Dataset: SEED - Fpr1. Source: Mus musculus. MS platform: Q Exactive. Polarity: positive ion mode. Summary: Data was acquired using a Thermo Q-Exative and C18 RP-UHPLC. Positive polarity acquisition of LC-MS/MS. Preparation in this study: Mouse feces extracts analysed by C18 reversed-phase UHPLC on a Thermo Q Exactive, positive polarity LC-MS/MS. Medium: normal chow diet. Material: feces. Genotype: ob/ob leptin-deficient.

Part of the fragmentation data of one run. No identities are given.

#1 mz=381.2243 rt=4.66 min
x=198.192 y=7
x=214.992 y=7
x=234.178 y=5
x=381.223 y=100

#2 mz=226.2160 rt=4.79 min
x=55.055 y=1
x=56.965 y=1
x=57.070 y=1
x=67.055 y=1
x=73.029 y=1
x=84.960 y=26
x=85.047 y=1
x=90.977 y=11
x=95.085 y=1
x=98.986 y=1
x=102.970 y=5
x=116.002 y=2
x=116.997 y=1
x=117.980 y=2
x=120.981 y=1
x=134.012 y=1
x=143.997 y=14
x=144.992 y=3
x=152.076 y=1
x=158.081 y=6
x=161.970 y=3
x=162.007 y=36
x=163.002 y=7
x=180.017 y=4
x=185.024 y=1
x=185.101 y=2
x=226.217 y=100

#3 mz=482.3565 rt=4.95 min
x=74.097 y=4
x=75.027 y=5
x=92.053 y=1
x=126.053 y=20
x=140.068 y=43
x=158.118 y=5
x=240.232 y=7
x=262.214 y=18
x=307.271 y=25
x=308.273 y=1
x=365.278 y=100
x=366.281 y=10

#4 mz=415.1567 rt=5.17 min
x=56.965 y=2
x=81.070 y=3
x=84.960 y=1
x=95.086 y=3
x=118.086 y=6
x=174.938 y=1
x=192.947 y=10
x=210.958 y=22
x=227.131 y=2
x=228.970 y=3
x=237.116 y=3
x=245.142 y=1
x=255.126 y=5
x=273.137 y=5
x=307.089 y=1
x=319.089 y=2
x=333.102 y=9
x=337.100 y=7
x=351.115 y=100
x=352.119 y=7
x=369.125 y=100
x=369.175 y=1
x=370.129 y=8
x=374.130 y=3
x=387.136 y=14
x=392.140 y=4

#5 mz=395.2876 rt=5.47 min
x=54.008 y=1
x=55.048 y=1
x=62.982 y=1
x=68.070 y=1
x=73.057 y=1
x=87.887 y=1
x=142.047 y=12
x=151.822 y=1
x=254.248 y=4
x=281.154 y=1
x=337.282 y=4
x=351.296 y=1
x=353.689 y=1
x=395.288 y=100

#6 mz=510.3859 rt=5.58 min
x=55.041 y=1
x=74.097 y=2
x=122.922 y=1
x=126.053 y=22
x=140.068 y=30
x=158.934 y=1
x=180.149 y=1
x=188.968 y=2
x=231.115 y=2
x=268.263 y=7
x=290.245 y=20
x=335.304 y=22
x=375.281 y=2
x=393.309 y=100
x=394.312 y=10
x=403.038 y=1
x=450.858 y=2

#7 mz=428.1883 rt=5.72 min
x=56.965 y=4
x=136.921 y=6
x=154.932 y=21
x=172.943 y=58
x=190.953 y=39
x=195.959 y=1
x=208.963 y=1
x=213.969 y=1
x=243.162 y=1
x=305.107 y=3
x=323.119 y=36
x=324.122 y=3
x=341.130 y=100
x=342.134 y=8
x=346.135 y=3
x=359.141 y=8
x=364.146 y=5

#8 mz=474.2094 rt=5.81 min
x=92.979 y=1
x=93.070 y=1
x=95.085 y=2
x=105.070 y=1
x=107.049 y=1
x=107.086 y=2
x=109.101 y=2
x=119.085 y=2
x=121.101 y=2
x=133.101 y=2
x=135.117 y=2
x=140.068 y=1
x=145.101 y=1
x=145.147 y=1
x=149.132 y=2
x=159.116 y=2
x=161.133 y=1
x=175.148 y=2
x=177.163 y=1
x=189.163 y=2
x=191.178 y=4
x=201.165 y=2
x=203.178 y=1
x=222.225 y=1
x=311.919 y=1
x=351.132 y=4
x=360.895 y=1
x=369.142 y=2
x=387.151 y=29
x=388.155 y=2
x=405.162 y=100
x=406.165 y=8
x=410.166 y=9
x=411.177 y=2
x=423.174 y=11
x=428.178 y=17

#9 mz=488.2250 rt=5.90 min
x=80.948 y=1
x=85.101 y=1
x=89.060 y=1
x=345.334 y=1
x=383.148 y=3
x=401.167 y=31
x=402.169 y=5
x=419.177 y=100
x=420.181 y=8
x=424.184 y=6
x=437.190 y=12
x=442.194 y=21
x=443.197 y=2

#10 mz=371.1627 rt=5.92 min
x=85.028 y=2
x=89.098 y=2
x=211.205 y=3
x=268.263 y=100
x=269.266 y=3
x=305.256 y=2
x=371.163 y=75

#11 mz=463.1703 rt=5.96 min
x=82.020 y=4
x=105.865 y=5
x=114.006 y=5
x=203.050 y=7
x=254.977 y=24
x=341.055 y=6
x=383.098 y=41
x=397.117 y=6
x=422.146 y=10
x=440.155 y=100
x=458.165 y=12

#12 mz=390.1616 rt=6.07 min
x=56.965 y=4
x=57.070 y=3
x=71.086 y=2
x=81.070 y=3
x=98.975 y=3
x=149.023 y=35
x=234.866 y=2
x=241.147 y=4
x=243.163 y=43
x=254.247 y=47
x=255.251 y=15
x=259.158 y=4
x=261.174 y=29
x=269.178 y=9
x=270.250 y=2
x=285.172 y=3
x=287.189 y=100
x=288.193 y=8
x=305.200 y=8
x=309.205 y=3
x=349.136 y=44
x=350.137 y=3
x=367.146 y=97
x=368.149 y=10
x=385.158 y=9
x=390.163 y=4

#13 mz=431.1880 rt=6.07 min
x=98.975 y=2
x=241.147 y=3
x=243.163 y=21
x=259.158 y=3
x=261.173 y=14
x=269.177 y=8
x=285.173 y=5
x=287.189 y=76
x=288.192 y=6
x=298.273 y=4
x=305.199 y=7
x=349.135 y=57
x=350.140 y=5
x=367.146 y=100
x=368.149 y=10
x=385.157 y=11
x=390.162 y=6

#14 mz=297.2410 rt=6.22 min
x=57.070 y=15
x=67.055 y=31
x=69.070 y=14
x=71.086 y=10
x=79.054 y=7
x=81.070 y=49
x=83.086 y=12
x=84.960 y=8
x=85.101 y=8
x=93.070 y=15
x=95.086 y=59
x=97.065 y=3
x=97.101 y=14
x=107.086 y=13
x=109.101 y=37
x=121.101 y=16
x=123.117 y=16
x=133.102 y=7
x=135.116 y=13
x=137.133 y=4
x=147.117 y=9
x=149.133 y=4
x=151.148 y=4
x=158.928 y=3
x=159.117 y=3
x=161.133 y=6
x=173.132 y=9
x=204.933 y=4
x=214.917 y=6
x=232.928 y=42
x=243.211 y=4
x=250.939 y=20
x=261.221 y=14
x=279.231 y=52
x=280.235 y=8
x=297.240 y=100

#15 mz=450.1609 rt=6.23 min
x=57.070 y=2
x=71.086 y=1
x=75.020 y=1
x=85.102 y=1
x=89.060 y=5
x=116.963 y=2
x=132.958 y=2
x=133.086 y=2
x=134.973 y=2
x=147.011 y=1
x=160.989 y=1
x=173.025 y=1
x=173.998 y=2
x=177.113 y=1
x=179.000 y=7
x=237.093 y=1
x=257.119 y=5
x=259.136 y=5
x=283.135 y=2
x=285.153 y=2
x=301.144 y=2
x=303.161 y=25
x=304.165 y=2
x=327.160 y=5
x=329.177 y=81
x=330.179 y=8
x=346.193 y=2
x=347.188 y=100
x=348.191 y=13
x=364.750 y=1
x=370.203 y=5
x=371.164 y=1
x=388.192 y=6
x=409.135 y=12
x=427.145 y=2
x=442.132 y=1

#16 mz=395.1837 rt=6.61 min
x=62.982 y=1
x=125.936 y=1
x=142.937 y=1
x=395.184 y=100

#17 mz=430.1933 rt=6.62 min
x=57.070 y=4
x=83.085 y=5
x=89.060 y=8
x=90.977 y=14
x=97.101 y=4
x=121.099 y=3
x=144.161 y=3
x=151.096 y=6
x=158.964 y=6
x=192.949 y=5
x=210.958 y=17
x=226.951 y=6
x=253.194 y=7
x=271.204 y=9
x=293.178 y=7
x=309.277 y=39
x=310.281 y=96
x=310.315 y=7
x=311.187 y=6
x=311.287 y=31
x=389.167 y=32
x=407.177 y=100
x=408.179 y=6
x=425.188 y=14

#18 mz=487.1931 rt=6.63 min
x=57.070 y=3
x=57.081 y=2
x=59.967 y=3
x=67.891 y=3
x=72.938 y=5
x=89.067 y=3
x=109.130 y=2
x=113.964 y=6
x=168.994 y=4
x=174.192 y=3
x=193.067 y=5
x=208.921 y=8
x=226.930 y=26
x=231.936 y=18
x=249.924 y=5
x=261.134 y=4
x=307.134 y=4
x=309.150 y=17
x=310.310 y=21
x=327.163 y=14
x=355.105 y=5
x=391.124 y=19
x=401.167 y=7
x=405.139 y=96
x=406.143 y=14
x=409.133 y=14
x=422.152 y=4
x=423.151 y=100
x=424.154 y=14
x=441.160 y=36
x=446.165 y=15
x=464.153 y=6

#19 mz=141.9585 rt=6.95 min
x=56.943 y=1
x=56.965 y=8
x=61.007 y=1
x=70.013 y=16
x=72.937 y=2
x=79.018 y=100
x=88.023 y=53
x=90.948 y=1
x=97.028 y=2
x=102.034 y=1
x=112.087 y=1
x=113.964 y=5
x=118.967 y=2
x=131.974 y=2

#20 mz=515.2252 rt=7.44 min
x=52.022 y=5
x=90.977 y=7
x=158.964 y=6
x=208.920 y=21
x=214.144 y=5
x=226.931 y=30
x=231.936 y=11
x=249.922 y=7
x=277.265 y=5
x=337.184 y=11
x=383.141 y=7
x=401.143 y=7
x=433.169 y=100
x=434.175 y=8
x=451.181 y=82
x=469.192 y=24
x=492.183 y=9

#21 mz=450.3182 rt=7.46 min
x=80.948 y=6
x=90.976 y=10
x=121.088 y=5
x=208.207 y=5
x=360.322 y=38
x=404.316 y=6
x=428.480 y=6
x=446.260 y=6
x=450.319 y=100

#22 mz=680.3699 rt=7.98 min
x=77.006 y=11
x=89.060 y=23
x=91.925 y=3
x=95.016 y=50
x=121.032 y=11
x=133.085 y=6
x=135.002 y=3
x=145.068 y=21
x=147.047 y=100
x=165.058 y=7
x=189.094 y=6
x=191.074 y=28
x=225.043 y=10
x=235.101 y=4
x=321.671 y=3
x=341.323 y=3
x=349.128 y=3
x=561.220 y=3
x=603.834 y=3

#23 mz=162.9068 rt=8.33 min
x=55.908 y=14
x=90.977 y=34
x=105.034 y=100
x=109.953 y=15
x=116.070 y=18
x=126.948 y=17

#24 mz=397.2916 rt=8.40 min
x=68.896 y=3
x=74.893 y=3
x=80.948 y=5
x=90.977 y=5
x=107.967 y=5
x=115.964 y=14
x=184.889 y=13
x=267.806 y=3
x=283.902 y=4
x=333.822 y=5
x=376.106 y=4
x=397.288 y=100

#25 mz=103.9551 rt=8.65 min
x=58.066 y=39
x=59.061 y=37
x=60.045 y=87
x=60.081 y=39
x=61.040 y=35
x=62.929 y=100
x=64.016 y=81
x=86.060 y=29
x=87.044 y=56

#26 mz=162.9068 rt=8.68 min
x=90.976 y=36
x=98.134 y=20
x=105.033 y=100
x=122.071 y=27
x=162.907 y=26

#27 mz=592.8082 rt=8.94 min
x=59.049 y=4
x=66.071 y=5
x=89.060 y=10
x=95.016 y=42
x=145.068 y=30
x=147.047 y=38
x=184.889 y=35
x=185.984 y=6
x=189.094 y=12
x=191.072 y=8
x=237.922 y=6
x=252.876 y=23
x=274.811 y=8
x=274.843 y=6
x=309.326 y=38
x=310.310 y=100
x=313.967 y=6
x=320.864 y=22
x=327.337 y=24
x=447.514 y=7
x=586.339 y=6

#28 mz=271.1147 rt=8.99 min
x=68.048 y=4
x=135.003 y=63
x=147.186 y=4
x=148.086 y=6
x=184.889 y=60
x=185.889 y=5
x=225.111 y=4
x=230.140 y=5
x=249.283 y=5
x=271.115 y=100

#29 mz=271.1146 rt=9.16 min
x=77.105 y=4
x=81.874 y=4
x=90.977 y=4
x=125.953 y=3
x=135.003 y=59
x=148.087 y=5
x=162.998 y=5
x=184.889 y=41
x=199.826 y=4
x=201.096 y=4
x=202.850 y=3
x=225.110 y=4
x=230.140 y=5
x=271.114 y=100
